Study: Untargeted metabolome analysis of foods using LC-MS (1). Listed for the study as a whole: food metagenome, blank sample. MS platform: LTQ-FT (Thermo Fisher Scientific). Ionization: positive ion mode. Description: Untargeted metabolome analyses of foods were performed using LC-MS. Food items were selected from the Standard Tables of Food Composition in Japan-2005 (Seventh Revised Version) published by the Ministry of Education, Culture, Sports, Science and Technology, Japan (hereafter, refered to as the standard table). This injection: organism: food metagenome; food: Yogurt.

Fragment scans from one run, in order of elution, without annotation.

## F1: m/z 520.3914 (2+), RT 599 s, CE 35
major, above 10% of base peak: 460.9493 504.5742 573.0931 492.8124 824.6311 499.9900 493.6435 390.1572 458.8966 499.2396 448.1820 528.8920 197.3581 215.0611 407.0167 598.5905 309.3946 510.1035 491.3913 563.4625 405.5769 575.0002 528.0613 | minor, below 10%: 474.0333

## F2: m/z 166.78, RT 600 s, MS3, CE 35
major, above 10% of base peak: 125.7232 143.6201 149.1320

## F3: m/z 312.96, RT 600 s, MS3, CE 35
major, above 10% of base peak: 198.9398 | minor, below 10%: 216.5659

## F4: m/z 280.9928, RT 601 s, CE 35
major, above 10% of base peak: 239.8218 | minor, below 10%: 257.7966

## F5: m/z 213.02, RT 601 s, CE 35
major, above 10% of base peak: 183.0520 192.0994 171.9459 194.9239 185.0354 | minor, below 10%: 114.9781 169.1450

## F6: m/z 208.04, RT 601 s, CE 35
major, above 10% of base peak: 192.4647 167.1613 190.0600 194.2868

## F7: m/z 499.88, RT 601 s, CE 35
major, above 10% of base peak: 369.9689 384.9990 453.3276 404.7785 426.1041 368.8843 472.0929 388.1075 370.9555 417.1636 471.4279 478.0534 481.2441 388.8590 491.4835 | minor, below 10%: 425.0826 454.1656 480.3553 385.8054 337.1757 389.7352 479.0547 458.9070 444.8154

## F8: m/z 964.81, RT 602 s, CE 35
major, above 10% of base peak: 850.7287 834.9245 848.6834 948.9849 589.8424 705.0333 760.6862 705.9277 | minor, below 10%: 871.5562 849.5592 735.0839 720.7921

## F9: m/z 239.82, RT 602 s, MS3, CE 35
major, above 10% of base peak: 198.9554 | minor, below 10%: 216.9372 216.2521

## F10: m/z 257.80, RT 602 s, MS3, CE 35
major, above 10% of base peak: 133.1342

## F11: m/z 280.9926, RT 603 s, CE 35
major, above 10% of base peak: 239.7858 | minor, below 10%: 257.5006

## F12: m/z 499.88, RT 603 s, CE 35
major, above 10% of base peak: 370.9912 384.9392 370.0776 385.9480 387.0930 453.2132 473.0497 367.2357 402.7071 387.9750 404.0583 456.9940 388.7515 369.0396 471.0363 490.6527 454.1292 405.0872 481.7746 358.0728 409.8593 471.9858 482.4088 469.0102 462.9941 489.9879 | minor, below 10%: 491.2695 200.2066

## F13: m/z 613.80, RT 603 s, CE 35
major, above 10% of base peak: 540.7326 585.7651 568.1216 215.0345 484.0502 598.0010 467.9742 557.5052 567.0142 500.1766 518.9468 499.0662 472.3527 | minor, below 10%: 484.9482

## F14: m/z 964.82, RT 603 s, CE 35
major, above 10% of base peak: 848.6887 850.8975 850.2469 834.5664 832.0105 720.4521 735.9453 604.6694 | minor, below 10%: 718.9948

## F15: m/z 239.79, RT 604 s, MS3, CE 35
major, above 10% of base peak: 198.9711 216.7888

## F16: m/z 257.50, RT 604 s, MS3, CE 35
major, above 10% of base peak: 100.0282 123.3739

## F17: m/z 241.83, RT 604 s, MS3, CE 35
major, above 10% of base peak: 200.9905 182.9642 218.6693 195.9840 | minor, below 10%: 213.9366

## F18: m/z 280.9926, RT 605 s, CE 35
major, above 10% of base peak: 239.8604

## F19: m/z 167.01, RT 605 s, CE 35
major, above 10% of base peak: 155.0667 136.0632 | minor, below 10%: 85.0686

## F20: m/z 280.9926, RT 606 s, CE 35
major, above 10% of base peak: 241.9921 | minor, below 10%: 259.8390

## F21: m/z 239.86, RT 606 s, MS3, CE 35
major, above 10% of base peak: 198.8801 216.8465

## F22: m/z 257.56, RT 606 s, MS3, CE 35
major, above 10% of base peak: 244.0553

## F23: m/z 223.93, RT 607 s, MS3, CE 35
major, above 10% of base peak: 182.9586 200.8202

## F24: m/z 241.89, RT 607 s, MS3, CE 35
major, above 10% of base peak: 223.9724

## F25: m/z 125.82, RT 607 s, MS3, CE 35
major, above 10% of base peak: 84.8240

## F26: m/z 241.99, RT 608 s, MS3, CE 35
major, above 10% of base peak: 200.9287 182.9452 195.9759 218.7317

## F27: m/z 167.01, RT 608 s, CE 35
major, above 10% of base peak: 125.8578

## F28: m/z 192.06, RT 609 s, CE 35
major, above 10% of base peak: 156.0879 171.9520 184.0829 150.9630 164.0417 145.8415 173.9691 179.9800 167.0359

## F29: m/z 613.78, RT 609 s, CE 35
major, above 10% of base peak: 567.4604 484.7990 499.0766 591.0115 512.9703 585.7610 | minor, below 10%: 489.9741 514.8609

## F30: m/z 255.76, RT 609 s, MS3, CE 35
major, above 10% of base peak: 214.8428 232.7203

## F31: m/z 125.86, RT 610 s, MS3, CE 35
major, above 10% of base peak: 84.7843

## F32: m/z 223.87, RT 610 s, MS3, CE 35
major, above 10% of base peak: 182.9887 200.8371

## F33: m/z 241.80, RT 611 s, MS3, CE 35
major, above 10% of base peak: 224.0064

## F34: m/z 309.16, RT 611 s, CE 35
major, above 10% of base peak: 291.2475 273.2155 225.1824

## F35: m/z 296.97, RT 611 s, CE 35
major, above 10% of base peak: 255.7339

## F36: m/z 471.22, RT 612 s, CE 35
major, above 10% of base peak: 453.3423 435.2418 225.1391 | minor, below 10%: 147.1510

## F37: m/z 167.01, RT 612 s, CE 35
major, above 10% of base peak: 125.8421

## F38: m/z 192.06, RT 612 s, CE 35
major, above 10% of base peak: 171.1440 150.0953 146.0251 150.8180 174.0891 183.0806 136.1353

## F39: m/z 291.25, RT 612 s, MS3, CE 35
major, above 10% of base peak: 225.1092 273.1854 | minor, below 10%: 147.1259

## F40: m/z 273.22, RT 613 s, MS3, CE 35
major, above 10% of base peak: 225.1458 127.9723 255.1483 | minor, below 10%: 237.1436 256.3038 128.9761 227.1330

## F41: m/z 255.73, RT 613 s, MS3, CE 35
major, above 10% of base peak: 214.9983 232.7306

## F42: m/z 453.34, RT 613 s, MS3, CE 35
major, above 10% of base peak: 435.2166 225.1510 | minor, below 10%: 146.9042 255.0424 291.2550

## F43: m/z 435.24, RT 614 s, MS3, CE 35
major, above 10% of base peak: 225.2168 417.2225 418.2747 315.3815 273.1113 127.9511 | minor, below 10%: 255.3164 274.2122 190.1909 192.1303

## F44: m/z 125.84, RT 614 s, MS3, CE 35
major, above 10% of base peak: 84.7954

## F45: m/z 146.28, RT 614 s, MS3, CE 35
major, above 10% of base peak: 134.9193 125.9377 | minor, below 10%: 126.8475

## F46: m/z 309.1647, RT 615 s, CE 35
major, above 10% of base peak: 291.1631 273.1978 225.1002

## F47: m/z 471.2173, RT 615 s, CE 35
major, above 10% of base peak: 453.2510 435.3164 225.1768 | minor, below 10%: 438.8437 255.2091

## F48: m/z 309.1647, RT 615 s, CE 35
major, above 10% of base peak: 292.0664 274.2278 226.0364

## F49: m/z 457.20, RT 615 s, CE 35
major, above 10% of base peak: 439.2672 421.1847 211.1010 | minor, below 10%: 259.0540 403.2218 222.9160

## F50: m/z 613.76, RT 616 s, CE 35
major, above 10% of base peak: 601.4720 522.9159 591.5834

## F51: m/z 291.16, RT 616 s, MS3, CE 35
major, above 10% of base peak: 225.0902 273.1301 | minor, below 10%: 147.1721 255.1727
